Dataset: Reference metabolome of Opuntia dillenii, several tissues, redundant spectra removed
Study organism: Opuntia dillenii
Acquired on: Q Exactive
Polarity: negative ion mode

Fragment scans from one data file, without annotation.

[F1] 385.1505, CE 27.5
'59.0125': 10000
'61.9870': 320
'71.0125': 930
'73.0282': 280
'75.0075': 380
'85.0283': 740
'87.0074': 250
'89.0232': 340
'99.0076': 370
'101.0231': 310
'102.9847': 590
'113.0233': 670
'135.0441': 1840
'181.0861': 470
'249.0609': 1110

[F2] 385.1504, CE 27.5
'59.0125': 10000
'71.0126': 450
'85.0283': 300
'89.0230': 210
'101.0234': 250
'121.0283': 320
'205.1228': 240

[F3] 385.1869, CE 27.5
'59.0125': 3049
'71.0126': 4480
'73.0282': 5659
'83.0125': 330
'85.0283': 1510
'89.0232': 2549
'99.0076': 290
'101.0232': 2170
'113.0234': 1689
'119.0339': 1060
'121.0648': 910
'137.0963': 10000
'138.0996': 460
'161.0447': 1240
'163.1120': 680
'179.0553': 350
'205.1228': 4170
'206.1264': 280

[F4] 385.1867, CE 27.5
'59.0125': 2830
'71.0125': 4741
'73.0282': 5562
'83.0124': 350
'85.0282': 1510
'89.0232': 2749
'99.0076': 390
'101.0232': 2529
'113.0233': 1940
'119.0339': 1090
'121.0648': 930
'137.0962': 10000
'138.0995': 580
'161.0445': 1130
'163.1121': 420
'179.0555': 320
'205.1227': 4170
'206.1262': 290

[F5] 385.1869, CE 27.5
'59.0125': 3049
'71.0126': 4480
'73.0282': 5659
'83.0125': 330
'85.0283': 1510
'89.0232': 2549
'99.0076': 290
'101.0232': 2170
'113.0234': 1689
'119.0339': 1060
'121.0648': 910
'137.0963': 10000
'138.0996': 460
'161.0447': 1240
'163.1120': 680
'179.0553': 350
'205.1228': 4170
'206.1264': 280

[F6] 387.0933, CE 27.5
'59.0125': 4919
'71.0126': 2700
'72.9916': 740
'73.0283': 520
'83.0124': 380
'85.0282': 1340
'89.0232': 1600
'93.0336': 2310
'99.0074': 830
'101.0233': 1570
'102.0940': 380
'113.0231': 1260
'121.0285': 10000
'137.0235': 5488
'225.1500': 410
'249.0606': 1610
'267.0735': 510
'387.0922': 2881

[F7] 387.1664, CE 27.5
'59.0126': 600
'71.0126': 470
'73.0283': 390
'85.0283': 340
'87.0440': 300
'99.0441': 600
'101.0233': 470
'163.1122': 720
'181.1227': 2410
'195.1384': 850
'207.1022': 350
'223.1339': 240
'225.1129': 10000
'226.1162': 710
'239.1284': 480
'267.1238': 2000
'327.1450': 1290
'387.1658': 570

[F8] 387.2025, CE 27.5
'59.0125': 10000
'71.0125': 7798
'72.9917': 530
'73.0282': 1310
'83.0124': 660
'85.0282': 2190
'87.0072': 410
'89.0232': 7158
'95.0125': 450
'101.0232': 5679
'113.0233': 3201
'119.0340': 2771
'143.0338': 400
'161.0446': 1310
'179.0557': 830
'189.1275': 480
'225.1486': 1750
'387.2046': 460

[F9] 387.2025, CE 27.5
'55.0176': 770
'57.0332': 660
'59.0125': 7319
'71.0126': 10000
'73.0282': 3040
'83.0126': 1429
'85.0283': 4651
'87.0076': 990
'89.0232': 3081
'95.0127': 780
'99.0077': 1160
'101.0232': 7852
'113.0234': 3811
'119.0340': 1210
'159.0294': 1000
'161.0448': 4590
'225.1491': 4050
'387.2024': 4270

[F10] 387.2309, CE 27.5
'55.9553': 2822
'58.0243': 3430
'59.0124': 10000
'71.0126': 4771
'79.8928': 3770
'304.3557': 3748
'365.8768': 3770

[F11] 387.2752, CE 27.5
'51.4946': 800
'59.0126': 10000
'61.5316': 1110
'71.2077': 1390
'74.3701': 1070
'122.0918': 960
'194.4841': 1040

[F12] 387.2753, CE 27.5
'50.9364': 1720
'59.0125': 10000
'61.9870': 1680
'71.0125': 2639
